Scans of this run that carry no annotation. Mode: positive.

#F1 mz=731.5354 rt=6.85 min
89.0580 Th, 56 | 133.0841 Th, 60 | 255.2309 Th, 999 | 256.2346 Th, 175 | 713.5059 Th, 56 | 731.5354 Th, 175

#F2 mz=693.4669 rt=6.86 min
691.4616 Th, 999 | 693.4677 Th, 101

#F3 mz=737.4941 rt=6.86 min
735.4876 Th, 999 | 737.4943 Th, 101

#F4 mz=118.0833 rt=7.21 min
85.9430 Th, 104 | 115.0557 Th, 55 | 118.0847 Th, 999

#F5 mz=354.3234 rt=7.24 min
75.0249 Th, 132 | 80.9470 Th, 65 | 81.0680 Th, 80 | 83.0819 Th, 75 | 84.0906 Th, 116 | 97.0452 Th, 83 | 110.0996 Th, 106 | 117.0732 Th, 77 | 131.0874 Th, 85 | 233.1630 Th, 75 | 285.2563 Th, 88 | 301.6963 Th, 90 | 310.2959 Th, 83 | 313.2898 Th, 175 | 314.2996 Th, 124 | 321.2274 Th, 90 | 331.3004 Th, 999 | 332.3018 Th, 276

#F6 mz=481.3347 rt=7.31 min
89.0562 Th, 157 | 107.0806 Th, 49 | 133.0854 Th, 171 | 177.1066 Th, 53 | 199.1237 Th, 44 | 221.1312 Th, 56 | 239.2430 Th, 67 | 283.2638 Th, 999 | 284.2638 Th, 183 | 479.3364 Th, 233

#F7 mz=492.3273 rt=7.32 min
89.0578 Th, 50 | 133.0849 Th, 80 | 166.0891 Th, 43 | 171.1356 Th, 94 | 177.1103 Th, 49 | 283.2620 Th, 999 | 284.2666 Th, 168 | 285.2895 Th, 43 | 489.2978 Th, 63

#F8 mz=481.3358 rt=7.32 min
87.0413 Th, 41 | 89.0577 Th, 139 | 102.0650 Th, 50 | 124.0808 Th, 96 | 133.0828 Th, 210 | 177.1117 Th, 95 | 283.2603 Th, 999 | 284.2647 Th, 192 | 285.2671 Th, 44 | 287.1695 Th, 49 | 479.3376 Th, 86

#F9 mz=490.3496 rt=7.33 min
83.0855 Th, 41 | 89.0569 Th, 107 | 122.0648 Th, 48 | 133.0839 Th, 104 | 144.0690 Th, 43 | 166.0893 Th, 72 | 171.1348 Th, 107 | 239.2350 Th, 45 | 283.2633 Th, 999 | 284.2668 Th, 141 | 362.7293 Th, 41 | 415.3463 Th, 42 | 421.2437 Th, 64 | 488.3009 Th, 144 | 488.7965 Th, 74

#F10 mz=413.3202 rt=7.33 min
83.0193 Th, 38 | 90.9772 Th, 51 | 95.0817 Th, 31 | 119.0857 Th, 57 | 131.0188 Th, 54 | 135.0793 Th, 118 | 189.1617 Th, 56 | 215.1624 Th, 43 | 267.2016 Th, 52 | 267.2367 Th, 59 | 283.1875 Th, 52 | 329.2948 Th, 34 | 362.3423 Th, 33 | 371.2328 Th, 49 | 401.8091 Th, 41 | 411.2028 Th, 75 | 413.3256 Th, 999

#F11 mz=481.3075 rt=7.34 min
89.0581 Th, 88 | 133.0837 Th, 95 | 177.1105 Th, 77 | 221.1352 Th, 27 | 239.2395 Th, 42 | 283.2634 Th, 597 | 284.2632 Th, 93 | 481.3069 Th, 999

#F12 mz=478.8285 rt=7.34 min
89.0577 Th, 136 | 95.0824 Th, 61 | 133.0846 Th, 106 | 177.1104 Th, 97 | 221.1364 Th, 51 | 239.2361 Th, 57 | 283.2614 Th, 999 | 284.2636 Th, 233 | 309.1919 Th, 55 | 333.1988 Th, 45

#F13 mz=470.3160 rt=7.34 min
89.0598 Th, 62 | 90.0420 Th, 58 | 95.0841 Th, 49 | 121.1108 Th, 41 | 133.0853 Th, 56 | 138.1322 Th, 43 | 144.0723 Th, 41 | 177.1057 Th, 47 | 239.2417 Th, 111 | 242.1660 Th, 42 | 268.1523 Th, 43 | 283.2627 Th, 999 | 284.2643 Th, 309 | 351.7085 Th, 41 | 426.2862 Th, 56

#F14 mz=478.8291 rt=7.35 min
89.0578 Th, 125 | 133.0834 Th, 165 | 232.1295 Th, 42 | 283.2628 Th, 999 | 284.2648 Th, 194 | 470.3202 Th, 52

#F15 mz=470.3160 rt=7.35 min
85.1038 Th, 44 | 89.0565 Th, 88 | 99.1129 Th, 54 | 123.1143 Th, 72 | 133.0862 Th, 53 | 177.1144 Th, 70 | 188.1050 Th, 65 | 254.1420 Th, 65 | 283.2640 Th, 999 | 284.2621 Th, 98 | 285.2683 Th, 64 | 421.2410 Th, 67 | 467.9474 Th, 44

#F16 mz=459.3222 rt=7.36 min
87.0424 Th, 50 | 89.0579 Th, 262 | 131.0675 Th, 84 | 133.0842 Th, 200 | 177.1149 Th, 108 | 239.2377 Th, 106 | 251.0774 Th, 45 | 283.2613 Th, 999 | 284.2638 Th, 244 | 285.2725 Th, 50 | 457.2944 Th, 44 | 457.3489 Th, 267

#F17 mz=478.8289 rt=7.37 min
89.0575 Th, 143 | 133.0832 Th, 59 | 177.1124 Th, 84 | 239.2335 Th, 81 | 254.1443 Th, 54 | 283.2626 Th, 999 | 284.2672 Th, 168 | 470.3137 Th, 52

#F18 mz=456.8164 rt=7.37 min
89.0591 Th, 173 | 95.0869 Th, 102 | 109.1033 Th, 41 | 156.1418 Th, 40 | 177.1127 Th, 98 | 239.2360 Th, 200 | 240.2535 Th, 41 | 283.2626 Th, 999 | 284.2762 Th, 80

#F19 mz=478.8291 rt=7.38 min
89.0590 Th, 45 | 121.0990 Th, 43 | 133.0843 Th, 71 | 239.2402 Th, 86 | 261.1909 Th, 41 | 283.2632 Th, 999 | 284.2682 Th, 74 | 470.3143 Th, 41

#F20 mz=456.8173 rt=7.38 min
89.0554 Th, 68 | 95.0833 Th, 69 | 239.2405 Th, 63 | 283.1872 Th, 49 | 283.2616 Th, 999 | 284.2663 Th, 169

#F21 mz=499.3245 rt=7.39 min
81.0760 Th, 52 | 83.0825 Th, 35 | 132.0719 Th, 36 | 135.1155 Th, 46 | 193.0359 Th, 47 | 199.1655 Th, 51 | 200.9531 Th, 35 | 257.2351 Th, 64 | 261.1323 Th, 35 | 283.2639 Th, 360 | 284.2702 Th, 75 | 321.2849 Th, 54 | 328.3822 Th, 36 | 481.9820 Th, 40 | 492.8379 Th, 39 | 497.3528 Th, 95 | 497.4503 Th, 37 | 499.3246 Th, 999

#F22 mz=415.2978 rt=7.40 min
85.1008 Th, 105 | 89.0583 Th, 164 | 97.1032 Th, 79 | 109.0947 Th, 108 | 119.0767 Th, 128 | 133.0918 Th, 151 | 137.1294 Th, 108 | 147.0551 Th, 105 | 175.0934 Th, 157 | 177.1090 Th, 164 | 239.2353 Th, 79 | 240.1198 Th, 124 | 283.2598 Th, 999 | 297.2625 Th, 79 | 356.2755 Th, 98 | 366.2999 Th, 79 | 413.0936 Th, 75 | 413.3286 Th, 305

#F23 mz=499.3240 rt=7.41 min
171.1475 Th, 44 | 199.1285 Th, 37 | 199.1680 Th, 33 | 205.1972 Th, 33 | 210.1156 Th, 36 | 261.2543 Th, 64 | 271.1113 Th, 54 | 283.2620 Th, 157 | 284.2605 Th, 49 | 285.2759 Th, 37 | 380.3875 Th, 34 | 439.0085 Th, 37 | 492.3223 Th, 49 | 496.3195 Th, 62 | 496.4012 Th, 39 | 497.3100 Th, 39 | 497.3419 Th, 105 | 499.3253 Th, 999

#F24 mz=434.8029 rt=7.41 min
81.0639 Th, 94 | 85.0997 Th, 118 | 89.0567 Th, 114 | 98.9825 Th, 999 | 133.0788 Th, 110 | 156.9759 Th, 181 | 171.0127 Th, 118 | 174.0755 Th, 201 | 181.1192 Th, 130 | 181.1565 Th, 102 | 195.0003 Th, 150 | 239.2254 Th, 161 | 255.2310 Th, 201 | 283.2619 Th, 877 | 284.2628 Th, 205 | 292.3113 Th, 98 | 401.2050 Th, 106 | 415.2202 Th, 98

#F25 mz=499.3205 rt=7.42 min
83.0829 Th, 45 | 89.0623 Th, 51 | 99.1129 Th, 42 | 114.0562 Th, 44 | 143.1059 Th, 41 | 183.1770 Th, 54 | 199.1715 Th, 50 | 280.1939 Th, 53 | 283.2789 Th, 51 | 302.1783 Th, 45 | 303.2324 Th, 41 | 441.3251 Th, 48 | 443.0036 Th, 68 | 461.1523 Th, 51 | 496.8371 Th, 57 | 497.3416 Th, 116 | 497.4079 Th, 53 | 499.3247 Th, 999

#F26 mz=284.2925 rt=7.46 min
83.0854 Th, 385 | 133.0836 Th, 397 | 178.1676 Th, 301 | 181.0462 Th, 277 | 225.1349 Th, 193 | 242.2889 Th, 554 | 245.1445 Th, 277 | 247.2352 Th, 397 | 259.8771 Th, 325 | 264.8507 Th, 349 | 284.2953 Th, 999

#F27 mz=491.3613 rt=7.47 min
87.0422 Th, 72 | 124.0785 Th, 82 | 129.0671 Th, 67 | 177.1155 Th, 113 | 179.0871 Th, 49 | 221.1315 Th, 49 | 227.1975 Th, 67 | 253.1251 Th, 110 | 255.2319 Th, 200 | 266.2561 Th, 67 | 283.2620 Th, 999 | 284.2694 Th, 241 | 309.1797 Th, 118 | 309.2803 Th, 125 | 375.2741 Th, 59 | 389.1541 Th, 61

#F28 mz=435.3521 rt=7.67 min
81.0671 Th, 61 | 97.0915 Th, 115 | 98.9828 Th, 999 | 100.8552 Th, 86 | 116.9888 Th, 67 | 156.9937 Th, 64 | 159.1119 Th, 80 | 200.9684 Th, 67 | 227.2017 Th, 115 | 283.2635 Th, 269 | 284.2616 Th, 77 | 317.1975 Th, 77 | 375.3260 Th, 54 | 433.2676 Th, 102 | 433.3201 Th, 96

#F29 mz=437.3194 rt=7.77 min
81.0696 Th, 95 | 98.9815 Th, 999 | 116.9768 Th, 95 | 164.1508 Th, 97 | 178.1682 Th, 65 | 186.2183 Th, 70 | 199.0986 Th, 67 | 242.2712 Th, 46 | 296.1617 Th, 49 | 326.0887 Th, 65 | 331.8865 Th, 70 | 338.2621 Th, 51 | 378.1507 Th, 95 | 382.3250 Th, 62 | 432.7262 Th, 62 | 437.3201 Th, 467

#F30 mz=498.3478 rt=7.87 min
89.0558 Th, 258 | 97.0995 Th, 133 | 98.9801 Th, 128 | 133.0849 Th, 301 | 177.1115 Th, 80 | 199.1240 Th, 123 | 206.1393 Th, 103 | 227.1968 Th, 186 | 267.1730 Th, 108 | 295.0761 Th, 100 | 311.2899 Th, 999 | 312.2960 Th, 472 | 397.2618 Th, 88 | 457.3309 Th, 120 | 495.3095 Th, 429 | 495.3440 Th, 238 | 495.5734 Th, 181 | 498.3486 Th, 98

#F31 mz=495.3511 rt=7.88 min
83.0763 Th, 50 | 87.0423 Th, 93 | 89.0587 Th, 157 | 124.0809 Th, 78 | 131.0652 Th, 52 | 133.0841 Th, 388 | 155.0981 Th, 61 | 156.1494 Th, 46 | 171.1367 Th, 113 | 175.1342 Th, 43 | 177.1105 Th, 185 | 199.1674 Th, 50 | 227.2011 Th, 133 | 267.2637 Th, 57 | 309.1934 Th, 49 | 311.2903 Th, 999 | 312.2961 Th, 289 | 353.2234 Th, 47

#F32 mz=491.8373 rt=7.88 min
83.0867 Th, 72 | 89.0590 Th, 80 | 171.1407 Th, 229 | 177.1129 Th, 75 | 199.1675 Th, 155 | 208.1296 Th, 93 | 222.1119 Th, 77 | 227.2016 Th, 104 | 229.2107 Th, 88 | 247.0903 Th, 99 | 283.2650 Th, 112 | 293.1791 Th, 67 | 311.1722 Th, 91 | 311.2951 Th, 999 | 312.2937 Th, 85 | 329.1761 Th, 75 | 366.3447 Th, 99 | 403.2282 Th, 99

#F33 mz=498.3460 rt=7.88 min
87.0404 Th, 73 | 89.0565 Th, 103 | 102.0664 Th, 47 | 133.0858 Th, 226 | 177.1125 Th, 130 | 221.1367 Th, 54 | 311.2939 Th, 999 | 312.2997 Th, 316 | 495.3250 Th, 738 | 495.8221 Th, 381 | 496.3262 Th, 229 | 498.3493 Th, 147

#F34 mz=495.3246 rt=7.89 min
89.0565 Th, 163 | 133.0843 Th, 207 | 171.1367 Th, 41 | 177.1098 Th, 119 | 311.2932 Th, 848 | 312.2958 Th, 201 | 495.3224 Th, 999

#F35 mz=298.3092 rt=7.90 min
83.0821 Th, 48 | 84.0823 Th, 38 | 85.0993 Th, 60 | 102.0880 Th, 49 | 127.1092 Th, 37 | 234.2277 Th, 37 | 240.2333 Th, 46 | 256.2615 Th, 401 | 257.2662 Th, 309 | 283.1767 Th, 60 | 298.3070 Th, 999

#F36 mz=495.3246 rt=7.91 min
89.0579 Th, 118 | 133.0851 Th, 163 | 177.1077 Th, 98 | 221.1372 Th, 47 | 267.2673 Th, 57 | 311.2932 Th, 646 | 312.2971 Th, 67 | 313.2953 Th, 45 | 495.3228 Th, 999

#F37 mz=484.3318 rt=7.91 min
87.0429 Th, 116 | 95.0832 Th, 78 | 133.0840 Th, 90 | 134.0862 Th, 53 | 144.0749 Th, 53 | 166.0847 Th, 76 | 173.7894 Th, 65 | 210.1154 Th, 102 | 232.1633 Th, 53 | 254.1402 Th, 53 | 268.2792 Th, 71 | 283.1758 Th, 61 | 311.2939 Th, 999 | 312.2948 Th, 348 | 378.2157 Th, 66 | 469.3153 Th, 59 | 481.2609 Th, 136 | 481.3474 Th, 75

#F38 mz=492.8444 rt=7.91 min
85.1003 Th, 52 | 89.0576 Th, 219 | 133.0847 Th, 117 | 171.1436 Th, 43 | 177.1103 Th, 107 | 221.1376 Th, 42 | 297.2798 Th, 51 | 311.2930 Th, 999 | 312.2947 Th, 170 | 321.2447 Th, 52

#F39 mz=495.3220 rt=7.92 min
87.0421 Th, 18 | 89.0575 Th, 132 | 98.9820 Th, 23 | 133.0820 Th, 59 | 267.2662 Th, 20 | 311.2926 Th, 355 | 312.2953 Th, 54 | 493.3415 Th, 17 | 495.3224 Th, 999

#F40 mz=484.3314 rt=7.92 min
89.0581 Th, 41 | 133.0856 Th, 117 | 177.1099 Th, 125 | 188.1008 Th, 71 | 210.1138 Th, 58 | 221.1385 Th, 64 | 267.2627 Th, 95 | 311.2955 Th, 999 | 312.2969 Th, 258 | 313.2747 Th, 58

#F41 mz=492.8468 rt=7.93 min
81.0665 Th, 46 | 87.0447 Th, 98 | 89.0618 Th, 55 | 124.0794 Th, 44 | 145.0971 Th, 46 | 175.0954 Th, 63 | 177.1100 Th, 64 | 195.0945 Th, 49 | 251.0841 Th, 42 | 255.2346 Th, 42 | 311.2923 Th, 999 | 312.2964 Th, 325 | 351.7059 Th, 48 | 460.2845 Th, 44 | 481.2572 Th, 67

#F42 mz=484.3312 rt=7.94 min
87.0479 Th, 45 | 89.0577 Th, 69 | 115.1097 Th, 44 | 117.0914 Th, 76 | 145.1225 Th, 43 | 166.0900 Th, 80 | 177.1082 Th, 69 | 214.1540 Th, 41 | 262.2510 Th, 48 | 267.2625 Th, 62 | 270.0987 Th, 47 | 311.2909 Th, 999 | 312.2974 Th, 231 | 340.2155 Th, 55 | 361.3082 Th, 66 | 378.2130 Th, 54 | 443.3690 Th, 60 | 481.2696 Th, 48

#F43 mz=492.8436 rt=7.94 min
89.0586 Th, 90 | 90.0635 Th, 102 | 93.0720 Th, 59 | 97.0999 Th, 46 | 133.0837 Th, 146 | 155.1018 Th, 85 | 177.0916 Th, 71 | 177.1106 Th, 111 | 185.1850 Th, 49 | 267.2716 Th, 94 | 268.2733 Th, 42 | 277.1287 Th, 58 | 311.2915 Th, 999 | 312.2975 Th, 223 | 351.1851 Th, 67 | 365.2631 Th, 52 | 466.9038 Th, 52 | 484.3450 Th, 50

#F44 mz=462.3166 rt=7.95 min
85.0989 Th, 139 | 99.1156 Th, 110 | 114.1323 Th, 62 | 123.1048 Th, 55 | 125.1252 Th, 59 | 126.0143 Th, 57 | 137.1337 Th, 53 | 185.0245 Th, 53 | 202.9426 Th, 62 | 231.0263 Th, 70 | 267.2745 Th, 143 | 307.1707 Th, 62 | 311.2232 Th, 66 | 311.2925 Th, 999 | 312.2943 Th, 249 | 313.3034 Th, 88 | 329.6807 Th, 62 | 415.2505 Th, 64

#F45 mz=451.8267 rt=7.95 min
87.0434 Th, 81 | 89.0582 Th, 87 | 98.9822 Th, 76 | 133.0842 Th, 329 | 134.0833 Th, 51 | 142.0889 Th, 53 | 175.0961 Th, 72 | 177.1059 Th, 128 | 221.1384 Th, 114 | 258.1221 Th, 63 | 267.1797 Th, 69 | 267.2695 Th, 102 | 307.2975 Th, 51 | 311.2348 Th, 59 | 311.2959 Th, 999 | 312.3003 Th, 283 | 447.7799 Th, 82 | 450.2928 Th, 81

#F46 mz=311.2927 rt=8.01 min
88.0615 Th, 31 | 95.0869 Th, 41 | 195.2058 Th, 51 | 264.8921 Th, 28 | 270.2695 Th, 30 | 271.2839 Th, 43 | 309.2828 Th, 59 | 311.2963 Th, 999

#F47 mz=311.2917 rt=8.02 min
85.0997 Th, 62 | 88.0738 Th, 63 | 97.1000 Th, 39 | 129.9863 Th, 17 | 151.1119 Th, 27 | 166.8483 Th, 28 | 232.8269 Th, 27 | 270.2863 Th, 23 | 282.3082 Th, 19 | 311.2928 Th, 999

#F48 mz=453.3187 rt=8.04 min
155.8581 Th, 74 | 163.1066 Th, 93 | 171.1336 Th, 85 | 172.1445 Th, 60 | 175.0993 Th, 44 | 216.8575 Th, 71 | 349.7689 Th, 74 | 432.2388 Th, 76 | 451.0448 Th, 57 | 451.3524 Th, 60 | 451.4259 Th, 87 | 453.3228 Th, 999

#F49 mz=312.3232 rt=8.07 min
88.0788 Th, 59 | 91.0549 Th, 32 | 95.0843 Th, 44 | 171.8748 Th, 55 | 223.2060 Th, 55 | 244.8767 Th, 42 | 270.2767 Th, 66 | 271.0612 Th, 49 | 291.8816 Th, 34 | 310.3125 Th, 59 | 312.3245 Th, 999

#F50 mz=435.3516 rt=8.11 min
98.9834 Th, 999 | 116.9941 Th, 140 | 134.9990 Th, 67 | 178.0795 Th, 87 | 180.0995 Th, 90 | 182.1515 Th, 80 | 194.9915 Th, 87 | 198.9904 Th, 70 | 212.1535 Th, 60 | 213.0043 Th, 120 | 247.0218 Th, 70 | 275.0430 Th, 53 | 293.1076 Th, 103 | 321.1882 Th, 57 | 326.1796 Th, 67 | 365.0179 Th, 127 | 433.2959 Th, 80

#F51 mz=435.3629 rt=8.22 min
98.9823 Th, 999 | 135.0501 Th, 110 | 182.9967 Th, 59 | 194.9955 Th, 74 | 196.9900 Th, 74 | 200.9832 Th, 59 | 210.9929 Th, 59 | 211.1231 Th, 56 | 213.0042 Th, 56 | 228.9937 Th, 92 | 265.0750 Th, 87 | 267.1739 Th, 164 | 268.1944 Th, 67 | 311.2920 Th, 503 | 313.2922 Th, 62 | 358.1272 Th, 85 | 417.3516 Th, 67 | 433.3038 Th, 64

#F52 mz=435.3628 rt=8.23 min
98.9825 Th, 999 | 99.9904 Th, 50 | 113.1354 Th, 64 | 171.9419 Th, 47 | 180.9860 Th, 43 | 196.9654 Th, 45 | 198.9900 Th, 63 | 199.0221 Th, 45 | 213.0081 Th, 111 | 216.9860 Th, 48 | 228.9983 Th, 54 | 267.1677 Th, 111 | 275.1493 Th, 66 | 311.2984 Th, 136 | 312.2951 Th, 136 | 317.1033 Th, 48 | 421.3567 Th, 47 | 433.2944 Th, 140

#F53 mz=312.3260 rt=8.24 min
81.0692 Th, 51 | 85.0989 Th, 62 | 131.0875 Th, 77 | 139.1094 Th, 62 | 162.1247 Th, 46 | 172.8567 Th, 48 | 242.8536 Th, 66 | 269.3070 Th, 64 | 270.2781 Th, 75 | 273.2657 Th, 40 | 274.0528 Th, 88 | 275.1972 Th, 57 | 298.9231 Th, 44 | 310.1254 Th, 53 | 310.3134 Th, 79 | 312.3231 Th, 999

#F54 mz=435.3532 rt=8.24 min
98.9823 Th, 999 | 99.1167 Th, 58 | 116.9952 Th, 80 | 140.9948 Th, 41 | 197.0087 Th, 63 | 198.9941 Th, 82 | 214.0030 Th, 59 | 214.9875 Th, 41 | 216.9838 Th, 45 | 237.1100 Th, 61 | 240.8792 Th, 56 | 263.7876 Th, 56 | 311.2967 Th, 84 | 312.2884 Th, 43 | 433.2963 Th, 52

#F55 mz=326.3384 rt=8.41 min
126.0919 Th, 604 | 239.1444 Th, 604 | 247.2502 Th, 812 | 284.2967 Th, 458 | 284.8051 Th, 520 | 285.3011 Th, 999 | 286.3268 Th, 666 | 292.9787 Th, 645 | 324.3178 Th, 458 | 324.3456 Th, 854

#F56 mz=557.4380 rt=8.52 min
85.0996 Th, 56 | 99.0791 Th, 64 | 101.0995 Th, 118 | 117.0790 Th, 64 | 175.1326 Th, 118 | 178.1600 Th, 54 | 228.2032 Th, 61 | 231.1627 Th, 87 | 233.1811 Th, 92 | 271.1099 Th, 79 | 280.2599 Th, 64 | 283.2842 Th, 61 | 458.2007 Th, 54 | 515.3118 Th, 64 | 554.8522 Th, 82 | 555.3791 Th, 181 | 555.4285 Th, 84 | 557.4462 Th, 999

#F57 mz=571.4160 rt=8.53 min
87.0415 Th, 107 | 99.0772 Th, 110 | 115.1095 Th, 480 | 117.0877 Th, 200 | 173.1524 Th, 579 | 175.1414 Th, 253 | 186.1238 Th, 160 | 197.0309 Th, 153 | 214.1565 Th, 340 | 231.1937 Th, 186 | 272.6991 Th, 107 | 387.2622 Th, 133 | 479.2402 Th, 130 | 568.5641 Th, 180 | 569.0870 Th, 123 | 569.3959 Th, 999 | 569.5740 Th, 190 | 571.4227 Th, 313

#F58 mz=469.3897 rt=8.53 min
140.9571 Th, 62 | 151.0984 Th, 48 | 158.8713 Th, 66 | 162.8928 Th, 52 | 241.1983 Th, 44 | 243.2842 Th, 52 | 299.2567 Th, 52 | 300.0641 Th, 54 | 326.2844 Th, 56 | 343.1629 Th, 60 | 390.3857 Th, 74 | 466.3669 Th, 76 | 466.4970 Th, 143 | 466.5354 Th, 127 | 467.3052 Th, 131 | 467.3800 Th, 48 | 467.5234 Th, 187 | 469.3859 Th, 999

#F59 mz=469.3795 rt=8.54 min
89.0587 Th, 308 | 135.1185 Th, 243 | 154.9833 Th, 261 | 215.1752 Th, 224 | 248.7416 Th, 215 | 251.1714 Th, 317 | 257.2719 Th, 159 | 264.8453 Th, 336 | 321.9236 Th, 355 | 383.3382 Th, 224 | 450.4299 Th, 177 | 453.3027 Th, 196 | 453.3958 Th, 149 | 466.5351 Th, 999 | 467.3617 Th, 289 | 467.4957 Th, 215 | 467.5474 Th, 682 | 467.8387 Th, 215

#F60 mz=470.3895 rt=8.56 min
149.0944 Th, 281 | 153.0002 Th, 269 | 177.1064 Th, 303 | 264.2672 Th, 494 | 276.1481 Th, 292 | 295.2940 Th, 292 | 300.2590 Th, 393 | 314.2675 Th, 269 | 342.2185 Th, 303 | 343.7871 Th, 303 | 412.3733 Th, 269 | 447.3858 Th, 370 | 453.4442 Th, 337 | 467.5334 Th, 775 | 467.8234 Th, 314 | 468.2797 Th, 281 | 468.3552 Th, 483 | 470.3929 Th, 999

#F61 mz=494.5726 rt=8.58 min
98.9829 Th, 999 | 114.1297 Th, 423 | 127.8730 Th, 256 | 157.1288 Th, 487 | 177.1110 Th, 359 | 191.0687 Th, 384 | 325.0978 Th, 436 | 353.2977 Th, 372 | 389.9834 Th, 384 | 419.2445 Th, 474 | 424.2544 Th, 372 | 436.3359 Th, 397 | 449.1026 Th, 307 | 456.0322 Th, 269 | 466.2265 Th, 282 | 486.3935 Th, 243 | 492.2921 Th, 295 | 492.5807 Th, 436

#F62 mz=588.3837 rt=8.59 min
101.0951 Th, 104 | 115.1104 Th, 128 | 173.0733 Th, 98 | 199.1700 Th, 113 | 216.1308 Th, 104 | 227.2009 Th, 999 | 228.2007 Th, 181 | 270.2761 Th, 95 | 289.2014 Th, 86 | 311.2822 Th, 89 | 523.9080 Th, 113 | 524.9726 Th, 83 | 578.3582 Th, 83 | 585.3749 Th, 110 | 585.4363 Th, 166 | 585.8994 Th, 95 | 586.4402 Th, 134 | 588.3773 Th, 217

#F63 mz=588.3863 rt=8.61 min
85.0994 Th, 109 | 87.0423 Th, 145 | 89.0571 Th, 88 | 117.0859 Th, 101 | 133.0780 Th, 54 | 227.1964 Th, 482 | 228.1974 Th, 81 | 229.2071 Th, 70 | 277.2155 Th, 54 | 282.8326 Th, 57 | 309.2753 Th, 59 | 313.1683 Th, 51 | 398.9913 Th, 62 | 543.9903 Th, 57 | 585.9169 Th, 122 | 586.4121 Th, 125 | 586.5787 Th, 60 | 588.3898 Th, 999

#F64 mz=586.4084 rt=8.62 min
95.0870 Th, 121 | 127.1126 Th, 113 | 177.1105 Th, 113 | 183.1663 Th, 109 | 213.1672 Th, 109 | 227.0759 Th, 109 | 227.2028 Th, 999 | 228.2105 Th, 230 | 255.2291 Th, 270 | 308.1142 Th, 193 | 309.2576 Th, 101 | 399.2850 Th, 133 | 420.2974 Th, 133 | 477.4604 Th, 121 | 575.2992 Th, 141 | 577.9026 Th, 121 | 582.8937 Th, 181 | 583.5593 Th, 121

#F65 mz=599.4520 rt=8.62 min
87.0395 Th, 345 | 89.0577 Th, 93 | 101.0974 Th, 77 | 110.0588 Th, 85 | 119.0972 Th, 79 | 145.0871 Th, 137 | 155.1377 Th, 71 | 173.1585 Th, 104 | 194.9963 Th, 71 | 227.2017 Th, 331 | 228.2021 Th, 82 | 237.0086 Th, 82 | 255.2339 Th, 148 | 465.3868 Th, 85 | 533.1331 Th, 82 | 596.3900 Th, 93 | 597.3741 Th, 101 | 599.4554 Th, 999

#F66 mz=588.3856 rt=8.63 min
89.0558 Th, 66 | 99.0819 Th, 61 | 117.0962 Th, 72 | 133.0848 Th, 68 | 165.1635 Th, 66 | 175.1276 Th, 62 | 184.8943 Th, 91 | 206.1125 Th, 62 | 227.1981 Th, 679 | 228.2028 Th, 233 | 310.3087 Th, 140 | 420.2852 Th, 74 | 584.4142 Th, 61 | 585.9131 Th, 114 | 586.0764 Th, 64 | 586.4066 Th, 227 | 586.8760 Th, 64 | 588.3818 Th, 999

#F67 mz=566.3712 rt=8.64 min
88.0447 Th, 97 | 99.0791 Th, 86 | 117.0508 Th, 94 | 171.1377 Th, 117 | 227.1983 Th, 999 | 228.2045 Th, 166 | 239.2313 Th, 100 | 267.1671 Th, 83 | 282.2783 Th, 255 | 298.2773 Th, 126 | 310.3114 Th, 341 | 311.3178 Th, 83 | 338.0356 Th, 92 | 371.2237 Th, 103 | 411.7739 Th, 89 | 563.3710 Th, 109 | 563.8987 Th, 94 | 566.3719 Th, 670

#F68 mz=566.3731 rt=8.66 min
109.1050 Th, 135 | 133.0824 Th, 88 | 199.1705 Th, 146 | 227.1658 Th, 86 | 227.2005 Th, 585 | 255.2135 Th, 88 | 272.1824 Th, 97 | 279.1848 Th, 94 | 282.2821 Th, 348 | 299.3051 Th, 130 | 309.3028 Th, 88 | 310.3047 Th, 453 | 311.3185 Th, 149 | 327.3306 Th, 124 | 337.2724 Th, 91 | 558.5798 Th, 91 | 563.3262 Th, 171 | 566.3672 Th, 999

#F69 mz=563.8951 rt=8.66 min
87.0436 Th, 128 | 125.1385 Th, 185 | 177.1087 Th, 110 | 223.1359 Th, 141 | 227.2008 Th, 493 | 228.2034 Th, 136 | 282.2872 Th, 114 | 291.2139 Th, 132 | 309.3650 Th, 114 | 310.3085 Th, 343 | 311.3244 Th, 114 | 404.9342 Th, 158 | 439.7385 Th, 110 | 447.2620 Th, 119 | 559.8037 Th, 150 | 561.3224 Th, 999 | 562.3196 Th, 286 | 563.8975 Th, 128

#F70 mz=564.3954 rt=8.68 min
81.0676 Th, 221 | 183.1704 Th, 200 | 227.2022 Th, 442 | 255.2291 Th, 378 | 282.2793 Th, 999 | 283.2532 Th, 214 | 284.7899 Th, 178 | 301.7136 Th, 178 | 309.3125 Th, 200 | 310.2242 Th, 235 | 310.3079 Th, 992 | 515.3207 Th, 185 | 556.8967 Th, 185 | 561.0312 Th, 207 | 561.3135 Th, 535 | 561.4048 Th, 357 | 562.3276 Th, 521 | 564.4020 Th, 385

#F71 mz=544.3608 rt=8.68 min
175.1534 Th, 82 | 182.0421 Th, 58 | 199.1693 Th, 69 | 227.1983 Th, 267 | 237.0827 Th, 62 | 240.8772 Th, 75 | 245.1008 Th, 65 | 259.8987 Th, 56 | 323.7290 Th, 92 | 365.8181 Th, 56 | 392.0573 Th, 54 | 415.2194 Th, 58 | 458.8108 Th, 69 | 497.8299 Th, 56 | 523.1991 Th, 58 | 541.3720 Th, 88 | 541.5427 Th, 65 | 544.3585 Th, 999

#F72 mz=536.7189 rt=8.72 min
81.0301 Th, 221 | 81.0691 Th, 93 | 86.0985 Th, 90 | 99.0787 Th, 128 | 117.0989 Th, 139 | 175.1325 Th, 145 | 196.9908 Th, 90 | 198.9095 Th, 120 | 215.1393 Th, 101 | 227.1994 Th, 273 | 256.2606 Th, 106 | 266.9974 Th, 104 | 282.2780 Th, 999 | 282.6859 Th, 104 | 299.0511 Th, 136 | 327.1992 Th, 104 | 329.0830 Th, 101 | 489.3487 Th, 87

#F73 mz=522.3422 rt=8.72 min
85.0676 Th, 222 | 108.0113 Th, 201 | 154.0808 Th, 139 | 190.8976 Th, 521 | 209.1188 Th, 243 | 227.1999 Th, 999 | 239.0904 Th, 160 | 240.2325 Th, 173 | 243.1291 Th, 146 | 290.8371 Th, 153 | 294.2485 Th, 180 | 326.1202 Th, 229 | 332.3459 Th, 173 | 372.2166 Th, 236 | 416.0439 Th, 173 | 438.2874 Th, 229 | 479.2648 Th, 312 | 479.8241 Th, 166

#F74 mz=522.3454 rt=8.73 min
101.0588 Th, 311 | 137.0586 Th, 285 | 182.9843 Th, 259 | 190.9003 Th, 999 | 192.9798 Th, 259 | 196.9974 Th, 441 | 197.1044 Th, 311 | 227.2012 Th, 298 | 236.2346 Th, 311 | 256.2330 Th, 584 | 323.1831 Th, 272 | 503.3912 Th, 324 | 504.9944 Th, 247 | 519.2513 Th, 506 | 520.3741 Th, 467 | 520.5300 Th, 247 | 520.5785 Th, 363 | 522.3394 Th, 662

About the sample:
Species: Homo sapiens
Mass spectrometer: maXis impact HD
Study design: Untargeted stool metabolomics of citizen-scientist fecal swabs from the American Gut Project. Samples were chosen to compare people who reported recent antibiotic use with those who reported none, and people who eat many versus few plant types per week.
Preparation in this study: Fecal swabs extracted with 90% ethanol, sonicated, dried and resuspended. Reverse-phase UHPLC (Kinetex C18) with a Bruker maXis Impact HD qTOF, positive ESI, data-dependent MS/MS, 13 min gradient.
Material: stool (fecal swab)
Extract: 90% ethanol-water
Method: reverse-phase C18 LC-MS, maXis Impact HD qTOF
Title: American Gut Phase 1 - Metabolomics
MassIVE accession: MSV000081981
